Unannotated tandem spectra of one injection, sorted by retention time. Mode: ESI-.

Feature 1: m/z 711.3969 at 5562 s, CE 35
693.4404(2)
690.9940(3)
688.9846(2)
665.1777(100)
448.2834(2)
433.2059(8)
415.2532(5)
281.3415(3)
280.3362(16)
279.2622(22)

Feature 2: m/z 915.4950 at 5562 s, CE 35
888.9366(46)
880.7997(91)
872.7618(33)
869.9401(62)
844.4715(29)
831.4556(99)
828.1401(36)
802.7670(55)
713.8135(23)
712.4716(58)
702.7457(39)
690.0162(100)
655.4235(52)
650.1985(33)
635.9149(33)
563.2096(49)

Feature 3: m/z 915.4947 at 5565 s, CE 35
857.3941(90)
828.6822(100)
716.3950(42)
501.1896(19)

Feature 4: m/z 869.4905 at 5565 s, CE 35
853.5255(5)
838.4333(7)
824.0416(4)
676.2430(16)
675.3713(9)
658.0704(52)
656.9279(3)
610.8862(5)
610.1617(20)
609.2264(15)
592.1749(100)
591.1755(73)
575.9789(2)
550.3597(2)
518.0941(6)
498.9717(4)
443.3251(5)
398.1060(39)
397.1921(31)
380.0480(19)
379.0714(43)
373.3589(3)
323.0883(4)
305.0440(8)
304.2087(3)
301.2539(4)
259.2660(10)
253.2147(4)

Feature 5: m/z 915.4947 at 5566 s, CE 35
898.9197(58)
897.5252(39)
878.7714(54)
831.4572(91)
829.6063(100)
818.6553(31)
812.4268(29)
576.3924(60)
536.3452(60)

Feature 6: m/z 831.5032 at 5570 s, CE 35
816.0803(6)
815.2311(10)
787.7076(7)
775.8301(10)
773.7679(10)
772.8635(7)
728.9413(5)
577.4386(26)
576.3942(21)
573.4963(13)
572.4755(35)
571.0858(5)
555.3979(86)
554.4202(100)
553.3337(36)
415.2444(7)
414.3594(12)
413.3762(5)
410.2543(6)
393.4149(26)
392.2961(36)
391.2949(55)
298.2400(8)
297.0503(26)
277.3469(29)
255.2350(66)
242.1719(9)
241.0496(17)

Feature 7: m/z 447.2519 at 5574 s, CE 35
279.2519(100)

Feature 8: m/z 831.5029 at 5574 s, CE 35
815.7855(5)
788.0461(4)
775.6477(4)
773.5980(9)
595.4591(5)
577.5114(19)
576.0877(24)
573.3548(16)
572.5070(26)
571.3918(20)
555.3533(82)
554.3134(100)
553.3475(47)
552.6939(11)
415.4902(4)
414.8503(6)
393.3287(35)
392.3528(60)
391.2476(41)
299.0485(9)
298.1576(10)
296.9361(13)
279.3325(21)
278.1771(14)
277.3255(15)
257.2485(12)
243.0819(4)
241.0732(31)

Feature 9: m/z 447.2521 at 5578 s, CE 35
279.2821(100)

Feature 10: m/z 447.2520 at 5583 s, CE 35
279.3145(100)

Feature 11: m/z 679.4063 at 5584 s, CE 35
661.6146(19)
660.4921(11)
658.6893(7)
635.2210(28)
633.5104(5)
630.4844(2)
619.8889(4)
617.5595(5)
610.9626(4)
605.3755(8)
579.0260(8)
563.3104(3)
561.4016(3)
535.6346(2)
515.4492(2)
485.0077(10)
447.2188(80)
429.2787(63)
416.7769(3)
401.4728(2)
399.3803(2)
339.2108(4)
335.4128(3)
253.2998(4)
249.2292(86)
215.0086(2)
211.1853(100)
205.0117(2)

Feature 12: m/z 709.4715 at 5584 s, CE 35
691.4114(4)
449.3098(23)
447.4154(11)
431.2045(9)
429.2963(3)
279.3186(100)

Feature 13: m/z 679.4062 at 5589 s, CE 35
670.4450(3)
661.3536(13)
660.5925(6)
635.2507(31)
619.5556(10)
617.4788(6)
605.3273(2)
523.3530(2)
495.4042(4)
484.9818(12)
475.2220(3)
448.8950(2)
447.1594(53)
429.2407(47)
419.1513(2)
253.1664(8)
249.2926(63)
211.2213(100)

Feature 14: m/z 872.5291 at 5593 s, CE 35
828.4271(3)
826.4557(54)
812.6094(100)
811.9916(14)

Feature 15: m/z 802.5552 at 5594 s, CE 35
756.4664(4)
742.4759(100)

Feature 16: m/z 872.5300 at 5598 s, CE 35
854.5732(4)
826.5224(44)
825.9069(9)
812.4826(100)
767.3624(3)

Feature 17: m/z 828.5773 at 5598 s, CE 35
768.4201(100)

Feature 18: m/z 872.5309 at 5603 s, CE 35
854.3705(3)
828.2531(4)
827.1165(2)
826.3379(86)
812.5084(100)
811.8132(5)
806.3928(2)
767.6926(2)

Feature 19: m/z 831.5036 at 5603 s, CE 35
815.4692(6)
812.6987(10)
793.8076(4)
773.7173(6)
772.6725(6)
771.6361(4)
577.3098(5)
576.3578(22)
573.3564(13)
572.4193(36)
571.2828(12)
555.3965(66)
554.2053(100)
553.2868(41)
415.3032(5)
414.3570(6)
413.3799(9)
393.3249(23)
392.2701(34)
391.3455(50)
298.3375(8)
296.9847(14)
279.3361(7)
278.3379(14)
277.2405(23)
259.1052(6)
257.2896(10)
241.1730(17)

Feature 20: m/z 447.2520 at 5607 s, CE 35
279.2501(100)

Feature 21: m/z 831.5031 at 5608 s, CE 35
797.3513(7)
787.4418(5)
773.6123(7)
703.3036(4)
583.0590(8)
577.2751(20)
575.9319(8)
575.2817(13)
573.4268(16)
572.5881(31)
571.5403(12)
555.4144(99)
554.3144(100)
553.3423(62)
413.9425(17)
393.3672(14)
392.3463(54)
391.4142(67)
314.9551(9)
298.2054(16)
297.1186(26)
278.2057(8)
277.2933(20)
258.9832(8)
256.2356(59)
255.1561(55)
242.1493(11)
240.9943(39)

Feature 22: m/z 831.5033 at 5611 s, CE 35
771.5781(14)
770.4930(31)
593.3764(3)
575.3170(26)
571.4087(23)
553.3592(100)
413.3042(7)
409.3558(3)
391.2576(56)
315.1131(2)
297.1066(18)
277.3108(22)
241.0627(15)

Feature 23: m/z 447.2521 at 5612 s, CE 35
279.2691(100)

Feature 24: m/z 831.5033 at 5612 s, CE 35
812.7411(6)
789.4848(13)
787.6985(13)
773.6932(12)
772.5180(7)
770.6889(9)
577.4260(16)
576.4140(33)
575.3522(30)
573.4040(19)
572.3014(19)
571.3633(9)
555.3630(62)
554.4283(100)
553.3008(77)
413.0312(12)
410.2416(10)
393.1805(18)
392.3036(29)
391.3319(48)
298.0234(8)
297.1229(18)
279.2859(23)
277.2274(44)
257.2185(8)
256.2585(52)
242.0939(17)
241.1469(26)

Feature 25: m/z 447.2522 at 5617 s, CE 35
279.2314(100)

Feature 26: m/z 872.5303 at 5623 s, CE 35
826.5283(60)
825.8299(4)
812.3905(100)

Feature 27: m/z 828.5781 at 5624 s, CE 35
782.0521(2)
768.4370(100)
277.2466(2)

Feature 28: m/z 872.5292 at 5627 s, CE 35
826.3414(51)
812.3760(100)
767.6393(4)

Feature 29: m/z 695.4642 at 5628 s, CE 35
677.7558(9)
676.9852(4)
635.7766(2)
630.9391(24)
463.2323(7)
462.2083(4)
458.1125(2)
445.1918(3)
441.4247(10)
433.3199(28)
415.2874(74)
280.2676(3)
279.2999(100)

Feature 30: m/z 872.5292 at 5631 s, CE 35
827.7303(2)
826.4608(58)
825.8369(3)
812.4376(100)
811.8231(6)
767.4944(2)
741.5064(2)

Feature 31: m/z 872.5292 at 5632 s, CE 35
829.0283(2)
827.4438(90)
813.5435(100)
812.8578(11)
778.2213(2)
769.1893(4)
593.3931(2)

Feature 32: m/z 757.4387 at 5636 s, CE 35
749.9329(3)
740.1971(4)
729.1675(6)
725.3160(3)
721.3923(7)
716.7764(3)
713.9005(3)
711.2320(9)
710.5771(28)
704.6992(5)
703.6683(2)
693.4783(3)
690.8416(3)
679.1885(100)
669.4032(2)
655.2718(3)
595.4703(3)
591.1633(3)
521.4176(6)
495.4330(7)
480.5155(3)
468.1718(5)
425.0831(2)
385.3023(2)
280.2969(2)
279.2880(7)
278.3061(4)

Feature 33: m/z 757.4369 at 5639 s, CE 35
740.7523(3)
739.2374(7)
736.9142(5)
697.8268(4)
692.3965(2)
679.2703(100)
673.5114(3)
672.0115(4)
596.5255(2)
562.9257(5)
519.5231(3)
483.3015(2)
463.4005(2)
456.1486(2)
427.4353(2)
417.3257(3)

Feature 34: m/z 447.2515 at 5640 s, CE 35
279.2378(100)

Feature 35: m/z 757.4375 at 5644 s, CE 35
739.4820(5)
713.0645(5)
710.6671(4)
709.7372(6)
702.7354(2)
688.7535(2)
683.5018(3)
679.2744(100)
678.6401(3)
629.2896(3)
593.2805(2)
555.8348(2)
543.5030(3)
521.1940(3)
429.2093(6)
249.2013(5)

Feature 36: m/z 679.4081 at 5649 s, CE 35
661.9112(3)
661.1679(22)
659.0555(3)
635.1129(35)
633.0785(8)
625.7312(3)
618.6009(3)
615.3075(14)
605.5428(5)
593.1986(6)
591.4180(5)
582.3799(3)
563.2895(6)
557.3041(3)
543.1968(5)
539.2177(4)
485.0911(11)
447.2372(61)
429.2333(66)
424.9978(3)
415.3514(17)
375.2972(3)
333.1759(3)
292.9991(3)
253.1736(12)
249.2647(97)
235.2243(4)
211.1863(100)

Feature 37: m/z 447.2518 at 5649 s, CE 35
279.2802(100)
211.0804(3)

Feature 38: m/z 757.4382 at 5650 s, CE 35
743.8785(3)
740.5724(8)
729.3634(2)
727.3715(2)
712.6003(32)
711.5735(17)
702.5005(7)
696.3088(2)
695.4724(2)
690.3073(6)
680.3156(88)
679.0814(2)
672.6154(4)
671.4719(100)
654.6575(4)
594.9378(4)
550.6456(2)
540.7951(3)
495.5365(8)
487.2281(3)
426.9542(4)
415.4016(2)
402.9030(4)
395.2722(2)
391.4213(23)
384.0727(6)
293.3388(6)
279.2399(5)

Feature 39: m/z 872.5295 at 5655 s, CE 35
827.8121(2)
826.3993(57)
825.7211(3)
812.3919(100)

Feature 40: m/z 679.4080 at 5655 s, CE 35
661.8486(9)
660.9426(9)
635.3087(13)
633.2755(5)
631.6535(2)
620.5347(2)
616.5374(2)
615.4197(10)
614.6858(3)
613.1267(4)
593.9068(2)
592.9914(9)
557.2562(4)
521.2919(2)
485.0814(11)
461.2486(3)
447.2277(53)
443.3715(4)
429.3209(62)
423.4553(2)
415.2482(12)
375.2610(2)
341.1201(3)
253.1517(7)
249.2268(69)
231.1861(4)
211.1693(100)

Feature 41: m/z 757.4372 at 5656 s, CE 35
738.2402(12)
729.9063(6)
725.8154(8)
722.7852(6)
714.5346(11)
712.5367(54)
711.4356(5)
701.5883(14)
698.4493(6)
696.4988(6)
680.3140(92)
679.0199(6)
672.4009(15)
671.4166(100)
670.7741(12)
662.1015(5)
612.0095(8)
507.3283(7)
502.4611(7)
476.9844(6)
429.2188(5)
428.2656(7)
427.4028(6)
415.3727(25)
391.3483(26)
293.3660(7)
280.2471(7)
279.3416(10)

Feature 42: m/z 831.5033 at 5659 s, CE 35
771.6492(2)
593.3807(2)
576.4567(6)
575.3281(26)
572.4083(8)
571.3373(22)
554.3286(31)
553.3170(100)
413.2758(9)
409.3197(3)
392.3702(14)
391.2935(61)
315.0742(2)
298.1863(3)
297.0447(22)
278.3229(6)
277.2864(18)
259.1198(3)
255.2901(55)
241.0005(22)

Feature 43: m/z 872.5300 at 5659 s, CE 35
826.4019(62)
812.4698(100)
767.5091(3)

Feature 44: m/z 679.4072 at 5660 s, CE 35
661.2313(11)
642.8069(2)
635.2416(24)
633.8955(3)
632.9897(12)
621.3229(2)
617.7935(4)
615.1536(5)
605.4612(8)
592.8990(5)
574.9336(4)
557.2829(5)
499.4548(2)
485.1012(6)
481.3113(3)
451.3729(5)
447.1651(51)
442.9771(3)
429.3023(60)
415.4250(21)
401.4624(3)
399.2303(10)
337.2772(2)
321.3412(3)
253.1101(6)
249.1384(82)
235.0955(2)
211.1439(100)

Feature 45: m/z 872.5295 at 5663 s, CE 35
854.5197(3)
826.5468(55)
825.9219(10)
812.4968(100)
811.8264(5)
325.2492(4)

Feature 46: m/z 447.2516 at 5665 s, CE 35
279.2739(100)
211.1812(4)

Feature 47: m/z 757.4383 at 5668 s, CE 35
739.6031(5)
738.5787(2)
711.1841(8)
703.2380(2)
695.0904(2)
693.1710(8)
679.3223(100)
647.9193(6)
477.2484(3)
446.7584(3)
427.4039(2)
367.2285(2)
278.2382(2)
269.2407(3)

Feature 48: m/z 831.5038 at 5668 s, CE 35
797.0899(8)
783.5228(4)
773.4910(8)
772.6062(11)
594.4155(4)
577.3880(16)
576.3005(22)
575.3336(5)
573.4227(17)
572.3519(20)
571.5397(15)
555.3289(47)
554.3572(100)
553.3336(51)
413.2989(6)
410.2411(5)
393.2048(23)
392.1829(32)
391.3779(34)
317.2861(5)
298.2404(10)
297.1497(14)
278.2729(9)
277.3049(20)
257.2999(12)
256.2490(41)
243.1264(4)
241.0690(18)

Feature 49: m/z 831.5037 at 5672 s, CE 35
812.9283(6)
790.0690(5)
788.3920(9)
787.3746(21)
675.4480(9)
600.0511(6)
594.4254(6)
577.2946(29)
576.4211(22)
575.4554(17)
573.4031(15)
572.5362(9)
555.4191(100)
554.3429(79)
553.3733(51)
414.3062(8)
413.4131(8)
410.4495(7)
393.3431(10)
392.3102(35)
391.3521(55)
297.0579(17)
279.2801(11)
278.2339(16)
258.9708(5)
257.2314(13)
241.8870(8)
240.9808(11)

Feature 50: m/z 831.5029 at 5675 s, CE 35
771.4061(13)
770.5236(30)
593.3134(2)
575.2624(23)
571.3141(26)
553.3409(100)
413.2579(8)
409.3867(3)
391.3313(45)
315.0205(4)
297.0762(18)
277.3393(21)
255.2734(58)
241.1038(18)

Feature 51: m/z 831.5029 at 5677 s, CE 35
813.0425(10)
773.6759(9)
771.3225(5)
745.5229(5)
595.2590(5)
579.7888(12)
577.3093(22)
576.4045(28)
573.2806(11)
572.3080(27)
571.4577(8)
555.3240(100)
554.3154(96)
553.2200(59)
499.1230(5)
411.2241(5)
393.3224(31)
392.1357(48)
391.1801(46)
299.1024(6)
298.1690(8)
297.1428(18)
279.1442(6)
277.2715(31)
255.1804(61)
242.9646(5)
242.1290(8)
241.1111(27)

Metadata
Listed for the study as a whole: Petroselinum crispum, blank sample
MS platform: LTQ-FT (Thermo Fisher Scientific)
Sample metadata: tissue: shoot; cultivar: Paramount; organism: Petroselinum crispum; treatment: greenhouse grown, 34S labeled
Title: LC-MS analysis of parsley
